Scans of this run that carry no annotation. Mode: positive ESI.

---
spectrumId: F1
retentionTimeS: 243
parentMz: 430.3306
masses: [86.0929, 89.0573, 128.0677, 134.1003, 141.0680, 159.1130, 161.0033, 161.1306, 163.1435, 172.1217, 177.0014, 177.1141, 178.1219, 188.1026, 207.0549, 234.0683, 238.1407, 250.8066, 272.1472, 274.1520, 295.2114, 306.1532, 318.7648, 333.6572, 410.2964, 411.2992, 412.3175, 430.3314]
heights: [4, 8, 12, 5, 4, 5, 5, 5, 5, 4, 4, 7, 4, 5, 7, 4, 4, 5, 4, 5, 4, 4, 5, 5, 5, 4, 4, 100]

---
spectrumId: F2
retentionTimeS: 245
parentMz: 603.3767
masses: [89.0594, 124.0708, 133.0841, 177.1109, 178.1120, 199.1230, 215.1263, 216.1327, 217.1328, 221.1391, 243.1528, 259.1524, 303.1790, 347.2017, 348.2094, 391.2260, 413.1098, 419.2274, 493.5488, 567.3345, 568.3360, 584.6511, 585.3438, 586.3459, 587.3500, 603.3776]
heights: [10, 4, 14, 6, 5, 4, 100, 20, 6, 5, 5, 13, 12, 6, 5, 4, 4, 4, 4, 16, 3, 4, 15, 9, 3, 29]

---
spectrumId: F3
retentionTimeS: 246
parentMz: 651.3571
masses: [89.0577, 103.0349, 133.0834, 166.0920, 175.0626, 177.1129, 178.1265, 215.1195, 216.1180, 221.1407, 227.1891, 259.1469, 309.8605, 331.0028, 331.1276, 345.1608, 353.3711, 450.7922, 463.2514, 509.3079, 599.1130, 642.3279, 647.3536, 648.4146, 649.0336, 649.3669, 649.5715, 651.3564]
heights: [4, 1, 7, 1, 1, 2, 1, 3, 1, 2, 1, 1, 1, 2, 1, 1, 2, 1, 2, 1, 1, 1, 1, 2, 1, 2, 1, 100]

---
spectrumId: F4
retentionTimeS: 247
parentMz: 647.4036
masses: [89.0595, 133.0868, 177.1120, 215.1272, 216.1294, 241.1411, 247.1513, 259.1503, 260.1523, 272.1528, 285.0596, 285.2119, 326.9297, 347.2032, 355.1686, 392.2387, 430.3348, 450.1555, 472.2971, 514.1716, 611.3282, 611.3690, 612.3609, 615.9998, 629.3713, 630.3996, 645.0177, 647.4027]
heights: [8, 16, 12, 100, 13, 8, 5, 12, 3, 3, 3, 3, 3, 9, 4, 4, 4, 5, 4, 3, 5, 11, 5, 3, 18, 5, 5, 29]

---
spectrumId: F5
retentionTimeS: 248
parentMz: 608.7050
masses: [87.0437, 89.0580, 124.0835, 133.0845, 146.0933, 168.0973, 177.1107, 180.1020, 199.1199, 207.0534, 219.1287, 221.1385, 222.1522, 232.1286, 243.1496, 257.1581, 259.1411, 263.1331, 286.1501, 287.1371, 292.8392, 293.1951, 303.1263, 309.1870, 319.1647, 485.2699, 526.7445, 600.0330]
heights: [13, 72, 7, 100, 17, 8, 69, 11, 19, 8, 7, 31, 7, 7, 15, 8, 8, 8, 7, 17, 8, 9, 7, 11, 12, 9, 7, 11]

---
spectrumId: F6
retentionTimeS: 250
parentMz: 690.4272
masses: [89.0601, 125.0981, 133.0838, 146.0527, 171.0979, 178.9969, 194.0084, 197.1139, 212.1276, 215.1264, 216.1231, 221.1405, 241.1454, 259.1564, 263.1568, 303.1817, 309.1973, 360.1868, 367.2792, 400.1811, 428.3231, 551.1257, 571.2374, 587.0094, 637.9906, 673.3988, 674.3987, 690.4275]
heights: [18, 5, 9, 5, 8, 5, 7, 9, 7, 100, 8, 6, 6, 19, 5, 15, 5, 5, 6, 8, 5, 7, 5, 5, 5, 14, 6, 96]

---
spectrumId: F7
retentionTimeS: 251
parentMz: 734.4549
masses: [89.0609, 133.0851, 135.0777, 177.1104, 197.1109, 215.1259, 216.0862, 217.1401, 239.7715, 259.1552, 260.1598, 303.1793, 304.1804, 329.1953, 347.2024, 384.1986, 391.2275, 477.2560, 479.2771, 553.3249, 630.2142, 633.2841, 655.3535, 673.1791, 699.4178, 717.3286, 731.3807, 734.4561]
heights: [18, 18, 4, 10, 5, 100, 4, 5, 4, 11, 6, 20, 6, 5, 5, 4, 4, 4, 5, 4, 4, 4, 4, 4, 7, 4, 6, 98]

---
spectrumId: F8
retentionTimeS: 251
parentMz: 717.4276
masses: [89.0573, 133.0822, 197.1165, 199.1236, 202.8674, 215.1293, 216.1343, 249.1740, 254.1221, 259.1517, 265.1661, 300.6853, 303.1775, 309.1840, 337.2695, 345.1894, 347.2050, 359.0955, 391.2333, 411.1912, 435.1491, 590.3099, 612.0175, 697.3497, 699.4142, 700.4125, 701.4282, 717.4313]
heights: [36, 42, 19, 9, 9, 100, 22, 9, 11, 18, 11, 10, 23, 17, 9, 9, 12, 10, 19, 12, 13, 11, 11, 9, 37, 28, 12, 60]

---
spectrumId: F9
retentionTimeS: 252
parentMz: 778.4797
masses: [81.0355, 87.0416, 133.0859, 165.0637, 215.1265, 216.1303, 259.1560, 303.1771, 304.1004, 391.2398, 403.1978, 426.2684, 435.2423, 461.2084, 541.3506, 542.1824, 590.3113, 603.1957, 619.0330, 637.3757, 648.2174, 755.9752, 761.4531, 762.2101, 768.9408, 769.8774, 776.0605, 778.4819]
heights: [6, 6, 10, 4, 81, 16, 10, 16, 4, 7, 6, 5, 4, 4, 4, 4, 5, 4, 5, 5, 5, 4, 6, 4, 5, 5, 4, 100]

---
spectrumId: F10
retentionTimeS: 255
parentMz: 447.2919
masses: [271.2046, 428.3151, 429.3171, 430.3279, 447.2927]
heights: [5, 100, 35, 10, 90]

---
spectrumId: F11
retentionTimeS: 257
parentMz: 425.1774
masses: [99.0765, 109.0658, 109.1033, 117.0899, 121.0738, 163.1110, 175.1311, 178.1182, 178.9870, 198.1494, 208.1139, 233.1754, 235.1657, 253.1053, 259.1588, 271.1756, 277.2086, 298.1117, 305.1382, 312.1745, 321.1260, 345.2160, 362.2252, 365.1594, 408.2794, 423.1832, 423.2306, 425.1780]
heights: [5, 5, 5, 13, 9, 15, 26, 7, 5, 6, 5, 7, 8, 6, 6, 5, 9, 5, 7, 4, 4, 4, 6, 19, 6, 12, 9, 100]

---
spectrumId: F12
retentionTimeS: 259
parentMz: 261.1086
masses: [82.0646, 86.0407, 86.0688, 124.1239, 141.0918, 142.1266, 143.0723, 144.9922, 145.0182, 159.0643, 170.1559, 179.0725, 197.0090, 216.0821, 223.0717, 229.1396, 261.1100]
heights: [5, 6, 6, 7, 4, 5, 4, 5, 4, 4, 7, 5, 5, 7, 4, 5, 100]

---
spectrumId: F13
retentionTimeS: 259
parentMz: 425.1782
masses: [87.0454, 92.0246, 111.0467, 117.0886, 128.0718, 137.0618, 141.1283, 163.1156, 169.1574, 177.1314, 187.1129, 223.1157, 251.1265, 294.9888, 305.1385, 327.1747, 333.2225, 339.1073, 347.0942, 366.1534, 369.2411, 371.2625, 386.2497, 388.2532, 391.2659, 405.2694, 423.1739, 425.1726]
heights: [15, 16, 14, 36, 27, 15, 21, 16, 16, 15, 17, 15, 19, 20, 14, 18, 17, 18, 14, 17, 16, 16, 19, 27, 27, 16, 21, 100]

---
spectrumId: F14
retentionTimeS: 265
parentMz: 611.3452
masses: [89.0586, 119.0864, 126.0864, 127.0683, 133.0828, 137.1032, 149.0998, 150.0902, 151.0916, 168.1009, 169.1080, 197.1325, 199.1292, 233.1600, 259.1443, 260.1454, 275.1735, 276.1768, 277.1547, 283.1416, 291.1703, 293.1845, 294.1919, 295.1888, 367.1725, 508.9760, 609.3455, 611.3453]
heights: [9, 4, 5, 5, 4, 4, 6, 59, 5, 77, 10, 6, 4, 13, 4, 4, 39, 4, 6, 6, 5, 100, 16, 5, 4, 4, 5, 77]

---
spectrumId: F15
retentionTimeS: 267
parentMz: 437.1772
masses: [83.0826, 129.0693, 166.1285, 175.1096, 195.1443, 197.1557, 235.1313, 236.1387, 261.1177, 276.2296, 281.1975, 317.1375, 318.1421, 327.2380, 355.2179, 359.1772, 377.1599, 378.1596, 379.1417, 381.2820, 391.1139, 399.2951, 407.1475, 416.3418, 434.3399, 435.2326, 435.3075, 437.1782]
heights: [3, 2, 2, 12, 2, 3, 21, 4, 2, 2, 2, 6, 3, 2, 2, 4, 18, 6, 2, 2, 2, 3, 2, 2, 2, 2, 4, 100]

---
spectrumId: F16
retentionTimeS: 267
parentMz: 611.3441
masses: [80.0535, 109.0758, 109.0996, 132.1015, 133.0878, 150.0901, 151.0923, 168.1007, 169.1054, 179.1110, 233.1630, 234.1697, 235.7651, 275.1746, 276.1735, 293.1425, 293.1850, 294.1853, 315.8796, 317.1559, 435.1999, 456.1568, 469.2308, 513.2957, 586.9549, 593.3293, 609.3478, 611.3461]
heights: [4, 4, 4, 4, 6, 44, 4, 94, 14, 4, 13, 6, 4, 47, 8, 6, 100, 34, 6, 7, 4, 5, 5, 4, 4, 5, 4, 78]

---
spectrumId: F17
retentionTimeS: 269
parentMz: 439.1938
masses: [80.9476, 90.0582, 93.0681, 124.0819, 135.1142, 149.0580, 177.1260, 180.0486, 183.1008, 199.0838, 201.1200, 259.1284, 283.2067, 303.1001, 319.1494, 331.2018, 362.2898, 379.1740, 380.1712, 389.2119, 395.2541, 397.1662, 403.1899, 433.1921, 435.1512, 436.8972, 437.1751, 439.1938]
heights: [4, 3, 2, 3, 4, 3, 3, 2, 5, 5, 2, 3, 2, 4, 11, 2, 3, 8, 5, 3, 3, 4, 3, 4, 2, 3, 10, 100]

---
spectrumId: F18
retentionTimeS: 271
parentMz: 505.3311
masses: [104.0413, 119.0847, 144.0618, 145.0960, 149.1341, 165.0320, 166.0913, 187.1019, 188.0990, 192.1817, 248.0943, 254.1399, 257.0200, 267.1713, 278.0142, 287.2057, 362.1980, 366.1655, 405.0502, 411.3088, 469.3239, 472.1622, 482.9595, 487.2802, 502.3194, 503.2863, 503.3221, 505.3371]
heights: [4, 4, 4, 8, 5, 4, 5, 4, 4, 4, 6, 9, 4, 4, 6, 5, 4, 4, 4, 4, 6, 4, 6, 6, 6, 10, 5, 100]

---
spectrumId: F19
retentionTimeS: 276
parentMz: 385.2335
masses: [91.0547, 95.0850, 96.0505, 121.0636, 131.0832, 147.0782, 155.1069, 155.1520, 163.1082, 167.0810, 173.1293, 207.0698, 217.0984, 240.1196, 247.1278, 256.1537, 275.1941, 277.2529, 293.2008, 295.1168, 312.1795, 347.2655, 349.2130, 350.2695, 366.0406, 375.2233, 383.1479, 385.2351]
heights: [6, 7, 4, 4, 4, 5, 4, 6, 5, 6, 4, 5, 5, 4, 5, 4, 5, 5, 4, 5, 6, 6, 6, 4, 5, 6, 5, 100]

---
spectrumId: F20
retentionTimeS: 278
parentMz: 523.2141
masses: [83.0820, 128.0881, 131.8503, 133.0843, 143.0819, 155.0812, 157.0955, 185.0971, 199.1527, 201.1263, 221.1435, 255.2072, 289.1764, 309.2309, 363.1623, 381.1794, 403.1678, 404.1770, 437.2282, 448.2781, 463.1866, 464.1937, 485.3277, 487.3106, 503.7859, 520.2390, 520.2844, 523.2169]
heights: [4, 6, 4, 6, 6, 4, 8, 4, 4, 8, 5, 4, 4, 5, 4, 5, 7, 10, 7, 4, 5, 10, 6, 6, 4, 4, 5, 100]

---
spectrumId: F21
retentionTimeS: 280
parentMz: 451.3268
masses: [124.0705, 131.0873, 147.1157, 158.0843, 187.1088, 187.1509, 192.1499, 215.1749, 221.2590, 225.1617, 229.1557, 292.1900, 304.1873, 321.2654, 322.2660, 332.2002, 339.2632, 350.2887, 393.1501, 396.2829, 414.2991, 415.3061, 416.2993, 427.1671, 432.3121, 433.1886, 433.3249, 442.6888]
heights: [5, 6, 10, 6, 6, 8, 5, 9, 6, 8, 8, 6, 5, 8, 7, 6, 10, 7, 6, 5, 100, 33, 9, 6, 23, 5, 6, 5]

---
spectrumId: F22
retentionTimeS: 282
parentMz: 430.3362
masses: [81.0664, 119.0869, 123.1193, 138.1292, 162.1330, 165.0735, 169.1026, 173.1272, 177.1276, 201.1364, 213.1626, 231.1793, 273.2202, 310.2507, 311.1618, 313.1948, 330.0710, 336.0525, 384.2165, 412.3213, 413.3219, 414.2750, 414.3291, 415.3055, 422.1441, 427.3345, 428.3316, 430.3353]
heights: [6, 6, 7, 5, 13, 7, 7, 8, 9, 5, 6, 6, 9, 6, 6, 6, 5, 8, 7, 100, 27, 7, 14, 7, 5, 8, 9, 30]

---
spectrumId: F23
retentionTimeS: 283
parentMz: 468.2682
masses: [81.0704, 89.0586, 101.0575, 121.1011, 123.0805, 131.0735, 133.0737, 164.0650, 171.1413, 173.0632, 177.1091, 179.1347, 207.0986, 208.0642, 209.1281, 237.1508, 268.2030, 281.0341, 287.1548, 299.1766, 329.2456, 334.0291, 411.2224, 413.2771, 415.3225, 433.2832, 454.3003, 468.2722]
heights: [11, 7, 8, 8, 9, 9, 9, 8, 8, 7, 9, 9, 8, 8, 8, 8, 9, 13, 9, 9, 7, 9, 8, 12, 7, 7, 12, 100]

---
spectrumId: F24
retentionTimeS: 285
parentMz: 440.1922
masses: [81.0672, 93.0691, 128.0606, 129.0493, 135.1167, 155.0994, 159.1132, 161.0962, 193.0870, 199.1096, 201.1154, 203.1404, 212.2395, 216.8956, 241.1978, 255.1177, 261.1472, 311.2025, 377.2715, 379.1734, 381.1828, 390.2784, 403.2797, 405.1507, 424.2441, 436.4369, 438.2464, 440.1956]
heights: [15, 15, 13, 16, 31, 17, 25, 16, 25, 15, 14, 19, 16, 16, 14, 13, 14, 17, 14, 29, 17, 18, 26, 13, 15, 16, 20, 100]

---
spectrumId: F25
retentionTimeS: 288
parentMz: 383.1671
masses: [79.0503, 121.1004, 161.1352, 173.0956, 321.1641, 322.1727, 323.1461, 331.2056, 367.2216, 381.1885, 383.1674]
heights: [3, 12, 4, 5, 13, 4, 12, 3, 6, 91, 100]

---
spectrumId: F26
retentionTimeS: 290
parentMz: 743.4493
masses: [297.2189, 343.2261, 344.2283, 361.2353, 362.2421, 363.2521, 383.2185, 384.2217, 385.2281, 401.2278, 402.2320, 743.4503]
heights: [4, 4, 5, 4, 6, 4, 100, 22, 7, 30, 8, 13]

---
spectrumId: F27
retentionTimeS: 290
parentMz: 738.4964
masses: [279.2088, 297.2211, 298.2258, 315.2311, 316.2346, 343.2263, 344.2270, 345.2387, 361.2361, 362.2383, 363.2485, 378.2625, 379.2722, 383.2187, 384.2216, 401.2299, 560.3240]
heights: [5, 26, 4, 22, 5, 44, 12, 4, 100, 24, 7, 20, 4, 60, 4, 19, 5]

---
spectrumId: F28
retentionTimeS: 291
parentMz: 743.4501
masses: [343.2273, 361.2341, 362.2421, 383.2184, 384.2222, 385.2324, 401.2290, 402.2317, 560.3260, 743.4494]
heights: [3, 5, 5, 100, 19, 9, 27, 7, 4, 15]

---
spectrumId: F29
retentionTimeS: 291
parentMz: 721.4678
masses: [173.1323, 227.1798, 257.1898, 269.1925, 279.2103, 297.2208, 298.2227, 315.2305, 316.2321, 343.2251, 344.2280, 361.2367, 362.2378, 363.2457]
heights: [4, 3, 4, 4, 7, 35, 9, 29, 6, 65, 14, 100, 22, 5]

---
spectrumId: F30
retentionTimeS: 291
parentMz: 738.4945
masses: [239.1784, 269.1902, 297.2204, 298.2244, 315.2306, 316.2315, 343.2246, 344.2270, 361.2359, 362.2398, 363.2394, 378.2625, 383.2188, 401.2284, 560.3279]
heights: [3, 4, 24, 5, 24, 5, 53, 9, 100, 24, 3, 18, 56, 15, 6]

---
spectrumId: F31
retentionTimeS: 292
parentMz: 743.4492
masses: [297.2166, 343.2222, 344.2285, 361.2375, 362.2403, 367.2301, 383.2181, 384.2216, 385.2371, 386.2398, 401.2269, 402.2325, 741.3333, 743.4449]
heights: [3, 6, 6, 8, 13, 4, 100, 28, 35, 9, 27, 10, 3, 15]

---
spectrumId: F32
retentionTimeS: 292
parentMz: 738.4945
masses: [135.1117, 195.1133, 199.1448, 227.1774, 241.1960, 255.2133, 297.2173, 298.2245, 315.2321, 316.2271, 325.2120, 343.2253, 344.2263, 361.2365, 362.2399, 363.2431, 377.2308, 378.2635, 379.2646, 381.2222, 383.2197, 384.2259, 385.2342, 401.2280, 573.7932, 589.3049, 691.4588, 738.5018]
heights: [3, 4, 4, 8, 5, 6, 29, 5, 17, 4, 4, 39, 10, 100, 26, 4, 4, 21, 10, 3, 46, 5, 3, 15, 3, 4, 3, 4]

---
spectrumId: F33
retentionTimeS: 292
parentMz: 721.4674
masses: [81.0319, 89.0568, 105.0442, 131.0835, 161.1324, 198.1498, 262.2206, 278.2148, 295.2335, 297.2216, 308.2755, 315.2309, 316.2365, 329.9502, 343.2250, 344.2284, 345.2676, 354.2448, 361.2357, 362.2368, 373.6590, 393.2083, 403.1581, 562.3560, 574.6536, 632.8929, 645.3513, 719.4266]
heights: [4, 5, 5, 4, 4, 5, 4, 6, 8, 30, 5, 32, 6, 7, 51, 19, 5, 5, 100, 39, 4, 5, 4, 4, 4, 5, 4, 7]

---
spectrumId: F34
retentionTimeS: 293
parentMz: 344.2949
masses: [240.2318, 241.2353]
heights: [100, 19]

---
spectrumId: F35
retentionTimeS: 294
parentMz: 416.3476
masses: [131.0872, 161.1285, 162.1324, 179.1039, 179.1443, 185.1340, 186.1371, 187.1120, 188.0703, 193.0986, 201.1541, 205.1916, 223.1010, 234.0602, 255.2142, 260.1266, 273.2169, 274.2237, 275.2248, 285.1488, 297.2275, 399.3247, 400.3284, 401.3184, 414.2411, 414.3151, 414.3435, 416.3509]
heights: [6, 20, 4, 9, 4, 4, 6, 4, 3, 3, 4, 5, 3, 4, 8, 4, 7, 4, 3, 4, 3, 4, 4, 3, 4, 10, 9, 100]

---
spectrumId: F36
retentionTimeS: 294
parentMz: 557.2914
masses: [87.0427, 89.0578, 118.0946, 131.0677, 132.0738, 132.1055, 144.0791, 145.0306, 152.1187, 153.1246, 177.1091, 227.1718, 235.0710, 293.1379, 317.1544, 321.1714, 367.1315, 375.2098, 397.1820, 412.2097, 452.7635, 494.9952, 495.2637, 500.1010, 508.3143, 541.3914, 554.3418, 557.2918]
heights: [8, 16, 5, 13, 5, 5, 8, 6, 5, 7, 5, 5, 5, 6, 6, 5, 6, 6, 7, 5, 6, 5, 9, 6, 5, 8, 5, 100]

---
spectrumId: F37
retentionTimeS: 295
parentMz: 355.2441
masses: [121.0989, 123.0784, 133.0643, 136.1203, 145.0957, 157.0939, 169.0308, 175.7989, 193.1172, 199.1520, 200.1061, 212.1619, 239.0921, 265.1927, 278.2518, 294.1662, 295.1465, 329.1906, 335.1999, 336.2621, 337.2928, 338.1698, 355.2457]
heights: [2, 2, 4, 3, 2, 2, 2, 3, 2, 2, 2, 2, 2, 2, 2, 2, 2, 2, 2, 2, 2, 3, 100]

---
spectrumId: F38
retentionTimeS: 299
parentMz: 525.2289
masses: [95.0466, 103.0460, 107.0885, 115.0727, 119.0813, 127.1137, 193.1255, 203.1429, 205.0550, 205.1125, 287.9432, 290.2104, 336.1561, 345.2347, 382.9398, 383.2065, 402.2731, 405.1933, 453.2981, 465.2024, 466.2133, 466.7661, 467.2317, 469.2262, 505.8401, 520.3414, 523.3267, 525.2313]
heights: [8, 5, 5, 6, 5, 6, 5, 4, 5, 5, 4, 5, 7, 4, 6, 8, 5, 15, 5, 19, 12, 5, 8, 4, 5, 9, 11, 100]

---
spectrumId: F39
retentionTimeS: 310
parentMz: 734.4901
masses: [89.0591, 133.0846, 171.1365, 172.1408, 215.1606, 717.4603, 734.4910]
heights: [6, 9, 100, 11, 3, 8, 59]

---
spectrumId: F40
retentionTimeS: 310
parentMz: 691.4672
masses: [89.0594, 133.0858, 171.1367, 172.1412, 673.4360, 674.4412, 691.4680]
heights: [5, 8, 100, 12, 8, 4, 21]

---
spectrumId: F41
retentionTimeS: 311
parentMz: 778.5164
masses: [89.0595, 133.0847, 171.1365, 172.1399, 177.1118, 761.4836, 762.4940, 778.5179]
heights: [4, 8, 76, 6, 2, 7, 3, 100]

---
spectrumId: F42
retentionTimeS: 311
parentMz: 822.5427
masses: [89.0586, 133.0834, 171.1365, 172.1386, 805.5172, 822.5423]
heights: [8, 17, 100, 11, 6, 55]

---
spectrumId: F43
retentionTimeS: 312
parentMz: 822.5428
masses: [87.0431, 89.0558, 133.0844, 171.1362, 172.1407, 177.1116, 215.1654, 343.1309, 805.5110, 806.5191, 819.3698, 822.5421]
heights: [6, 4, 10, 95, 13, 4, 4, 3, 7, 3, 3, 100]

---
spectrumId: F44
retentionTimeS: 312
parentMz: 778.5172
masses: [81.0683, 89.0580, 127.1104, 133.0851, 145.0990, 169.0885, 171.1376, 172.1399, 173.1410, 177.1105, 299.1641, 303.2173, 343.1365, 391.1649, 627.2583, 657.3945, 699.3154, 759.4411, 762.4976, 767.8405, 778.5196]
heights: [4, 21, 4, 10, 4, 5, 100, 9, 3, 4, 3, 3, 5, 3, 3, 3, 4, 3, 5, 3, 77]

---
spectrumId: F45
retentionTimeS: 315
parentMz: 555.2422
masses: [117.0680, 131.0833, 171.1354, 173.1329, 174.1340, 231.1730, 313.1733, 373.2037, 433.2235, 435.2071, 493.2355, 494.2451, 495.2225, 496.2166, 553.2634, 555.2403]
heights: [6, 6, 6, 18, 5, 7, 5, 5, 13, 4, 11, 4, 13, 4, 84, 100]

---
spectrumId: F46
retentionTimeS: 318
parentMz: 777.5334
masses: [145.1017, 147.1149, 199.1476, 211.1474, 229.1586, 243.1364, 325.2520, 326.2563, 335.2372, 336.2422, 353.2474, 354.2484, 371.2567, 372.2630, 373.2674, 389.2686, 390.2697]
heights: [6, 6, 3, 3, 3, 4, 45, 10, 7, 3, 20, 6, 100, 18, 4, 98, 24]

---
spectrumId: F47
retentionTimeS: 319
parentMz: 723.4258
masses: [355.2653, 411.2498, 412.2518, 413.2625, 721.4271]
heights: [3, 100, 27, 13, 4]

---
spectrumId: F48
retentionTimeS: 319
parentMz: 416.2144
masses: [119.0845, 120.0885, 133.0634, 135.0789, 136.0819, 391.1495]
heights: [100, 17, 3, 18, 3, 3]

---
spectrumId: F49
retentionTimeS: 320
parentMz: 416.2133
masses: [119.0842, 120.0866, 133.0632, 135.0825, 281.1357, 391.1517]
heights: [100, 11, 6, 17, 6, 3]

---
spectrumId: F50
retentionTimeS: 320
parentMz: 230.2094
masses: [85.1015, 99.0739, 111.1130, 124.0704, 135.1158, 184.1682, 184.2045, 202.2165, 203.2233, 212.2001, 213.1428, 213.1996, 230.2094]
heights: [5, 7, 9, 7, 6, 8, 13, 54, 10, 25, 6, 8, 100]

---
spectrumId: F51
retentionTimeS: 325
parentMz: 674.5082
masses: [83.0838, 117.0884, 131.0702, 155.0977, 162.1717, 199.1472, 221.1432, 233.1759, 291.2135, 305.0390, 313.2294, 347.1560, 357.1482, 358.1489, 359.1415, 360.1505, 408.2588, 435.2432, 495.2639, 527.2382, 555.2772, 557.2942, 565.3513, 566.1160, 671.2946, 672.3553, 672.4075, 674.5111]
heights: [13, 41, 37, 20, 14, 18, 12, 18, 16, 12, 14, 17, 23, 24, 13, 16, 14, 25, 14, 12, 18, 22, 12, 20, 14, 15, 17, 100]

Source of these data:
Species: Homo sapiens
MS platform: maXis
Study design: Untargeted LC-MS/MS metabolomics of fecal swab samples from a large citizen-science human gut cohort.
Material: feces
Clinical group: healthy
Extract: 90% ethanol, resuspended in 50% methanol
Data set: AmericanGut3K dataset
Tags: Fecal
Accession: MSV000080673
